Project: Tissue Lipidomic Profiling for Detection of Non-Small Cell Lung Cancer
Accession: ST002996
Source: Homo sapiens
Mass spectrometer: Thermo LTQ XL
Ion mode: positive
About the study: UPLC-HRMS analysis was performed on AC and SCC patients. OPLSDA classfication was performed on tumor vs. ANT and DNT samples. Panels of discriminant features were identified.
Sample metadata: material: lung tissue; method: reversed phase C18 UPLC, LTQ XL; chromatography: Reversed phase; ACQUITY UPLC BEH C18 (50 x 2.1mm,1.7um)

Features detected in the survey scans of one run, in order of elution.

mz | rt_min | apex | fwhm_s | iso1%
597.5141 | 1.55 | 1.3e4 | 7 | -
372.3480 | 1.55 | 8.3e3 | 12 | -
563.6179 | 1.59 | 1.3e4 | 16 | -
282.3025 | 1.59 | 1.2e4 | 16 | -
563.4861 | 1.59 | 9.5e3 | 14 | -
563.6330 | 1.59 | 8.0e3 | 16 | -
563.4697 | 1.59 | 7.5e3 | 16 | -
282.3065 | 1.59 | 7.4e3 | 16 | -
563.4381 | 1.59 | 6.1e3 | 14 | -
496.4214 | 1.59 | 4.7e3 | 13 | -
563.5272 | 1.63 | 4.9e4 | 14 | 27
563.5729 | 1.63 | 4.9e4 | 16 | 28
226.1813 | 1.63 | 4.8e4 | 9 | -
270.2441 | 1.63 | 4.7e4 | 9 | 8
937.7567 | 1.63 | 4.7e4 | 9 | 59
282.2864 | 1.63 | 4.2e4 | 16 | 18
619.6148 | 1.63 | 3.9e4 | 22 | 34
563.5337 | 1.63 | 3.9e4 | 16 | 34
1047.7371 | 1.63 | 3.9e4 | 9 | 37
282.2713 | 1.63 | 3.9e4 | 12 | 16
282.2734 | 1.63 | 3.3e4 | 19 | 19
563.5874 | 1.63 | 2.2e4 | 16 | -
282.2660 | 1.63 | 2.2e4 | 12 | 20
564.5766 | 1.63 | 2.2e4 | 12 | -
679.5203 | 1.63 | 2.1e4 | 12 | 31
651.5259 | 1.63 | 2.1e4 | 14 | 37
723.1616 | 1.63 | 2.0e4 | 12 | 114
197.2473 | 1.63 | 1.9e4 | 19 | -
564.5302 | 1.63 | 1.7e4 | 14 | -
785.5050 | 1.63 | 1.3e4 | 14 | 40
199.1115 | 1.63 | 1.1e4 | 14 | -
366.2321 | 1.63 | 9.5e3 | 16 | -
273.5057 | 1.63 | 7.6e3 | 22 | -
707.6244 | 1.63 | 7.4e3 | 12 | -
452.3949 | 1.63 | 7.3e3 | 12 | -
265.2538 | 1.63 | 6.2e3 | 14 | -
299.3147 | 1.63 | 5.8e3 | 16 | -
208.1704 | 1.63 | 5.7e3 | 16 | -
775.6863 | 1.63 | 5.1e3 | 12 | -
141.1405 | 1.63 | 4.7e3 | 14 | -
